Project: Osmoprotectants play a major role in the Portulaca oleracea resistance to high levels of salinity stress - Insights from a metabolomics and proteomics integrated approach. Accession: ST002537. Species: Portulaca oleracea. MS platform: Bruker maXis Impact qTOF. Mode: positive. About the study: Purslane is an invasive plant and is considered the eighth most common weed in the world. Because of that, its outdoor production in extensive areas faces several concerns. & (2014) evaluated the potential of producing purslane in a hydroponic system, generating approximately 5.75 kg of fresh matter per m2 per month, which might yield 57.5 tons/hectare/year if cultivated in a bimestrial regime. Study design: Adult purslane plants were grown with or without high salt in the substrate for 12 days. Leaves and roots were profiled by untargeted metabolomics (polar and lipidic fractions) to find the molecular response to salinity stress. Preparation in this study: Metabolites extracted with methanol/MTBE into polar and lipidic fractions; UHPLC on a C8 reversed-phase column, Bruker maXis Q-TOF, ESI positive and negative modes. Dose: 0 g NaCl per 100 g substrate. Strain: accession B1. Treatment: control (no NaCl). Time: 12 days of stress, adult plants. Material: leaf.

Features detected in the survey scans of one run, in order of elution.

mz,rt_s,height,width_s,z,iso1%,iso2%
1030.078,471,9.0e2,2,-,-,-
615.534,472,1.2e3,11,-,-,-
855.621,472,1.0e3,26,-,-,-
874.969,472,9.7e2,4,-,-,-
701.177,472,8.8e2,3,-,-,-
893.981,472,8.0e2,5,-,-,-
1041.744,472,8.0e2,10,-,-,-
372.887,473,9.2e2,7,-,-,-
339.344,473,1.3e3,38,-,-,-
550.628,473,1.0e3,23,-,-,-
438.378,473,9.6e2,17,-,-,-
371.228,473,8.7e2,15,-,-,-
844.678,474,1.0e3,22,-,-,-
430.912,474,8.5e2,7,-,-,-
700.507,474,8.0e2,14,-,-,-
1053.741,474,8.4e2,10,-,-,-
461.362,475,9.4e2,11,-,-,-
482.405,475,1.2e3,47,-,-,-
797.578,475,1.0e3,21,3,119,-
867.619,476,9.4e2,18,-,-,-
845.683,476,8.8e2,12,-,-,-
653.489,476,1.4e3,10,-,-,-
509.848,476,1.3e3,78,-,-,-
299.161,476,1.1e3,26,-,-,-
360.320,476,9.2e2,4,-,-,-
983.702,476,9.1e2,7,-,-,-
430.908,477,9.1e2,3,-,-,-
894.316,477,8.6e2,19,-,-,-
809.580,477,8.1e2,2,-,-,-
739.534,478,8.2e2,2,-,-,-
751.534,478,7.8e2,9,2,90,-
954.683,478,9.8e2,16,-,-,-
664.462,478,8.3e2,15,-,-,-
952.354,478,8.0e2,7,-,-,-
367.113,478,7.7e2,17,-,-,-
662.146,479,9.2e2,4,-,-,-
362.867,479,8.0e2,10,-,-,-
299.256,479,7.8e2,6,-,-,-
739.539,480,1.1e3,4,-,-,-
971.703,480,8.3e2,8,-,-,-
571.388,480,8.1e2,7,-,-,-
433.331,480,9.2e2,9,-,-,-
359.316,480,8.4e2,4,-,-,-
356.909,481,1.8e3,18,-,-,-
1013.727,481,8.7e2,3,-,-,-
436.277,481,9.5e2,48,-,-,-
486.306,483,1.1e3,8,-,-,-
913.996,483,9.2e2,10,-,-,-
926.163,483,8.0e2,5,-,-,-
778.232,484,1.1e3,6,-,-,-
1075.717,484,8.0e2,6,-,-,-
693.494,485,7.9e2,13,-,-,-
894.313,485,7.9e2,8,3,86,-
662.147,486,9.2e2,7,-,-,-
353.266,486,9.4e2,34,-,-,-
406.328,486,8.9e2,7,-,-,-
781.058,486,8.2e2,15,-,-,-
431.240,487,8.9e2,11,-,-,-
809.577,487,8.9e2,11,-,-,-
797.914,487,7.9e2,3,-,-,-
778.569,487,7.8e2,7,-,-,-
719.854,487,1.0e3,16,-,-,-
549.406,488,9.4e2,10,-,-,-
471.794,488,9.4e2,4,-,-,-
803.573,488,1.1e3,6,1,75,-
797.578,488,9.4e2,5,-,-,-
433.331,488,8.8e2,9,-,-,-
642.800,489,7.8e2,13,-,-,-
300.895,489,1.2e3,51,-,-,-
461.363,489,8.4e2,12,-,-,-
360.323,490,1.1e3,6,-,-,-
751.535,490,9.0e2,7,-,-,-
325.201,491,1.1e3,43,-,-,-
300.929,491,8.0e2,6,-,-,-
378.900,492,1.1e3,21,-,-,-
310.202,492,1.1e3,45,-,-,-
313.274,492,9.4e2,8,-,-,-
828.646,492,1.3e3,13,1,71,-
336.928,492,9.0e2,2,-,-,-
549.405,492,8.3e2,11,-,-,-
458.263,493,1.0e3,9,-,-,-
797.244,493,1.0e3,15,-,-,-
875.303,493,8.7e2,4,-,-,-
777.896,493,8.5e2,15,-,-,-
758.221,493,8.5e2,7,3,106,-
983.701,493,8.5e2,9,-,-,-
495.833,493,8.5e2,4,-,-,-
780.555,494,1.1e3,41,-,-,-
816.592,494,8.5e2,2,-,-,-
833.241,494,8.0e2,4,-,-,-
787.580,495,1.8e3,12,-,-,-
839.099,495,9.4e2,20,-,-,-
371.228,495,8.8e2,14,-,-,-
489.806,495,1.5e3,5,-,-,-
568.427,495,1.1e3,14,-,-,-
766.648,495,9.7e2,7,-,-,-
700.509,495,9.2e2,5,-,-,-
722.514,496,1.1e3,54,-,-,-
371.100,496,8.0e2,15,-,-,-
774.623,496,1.1e3,11,-,-,-
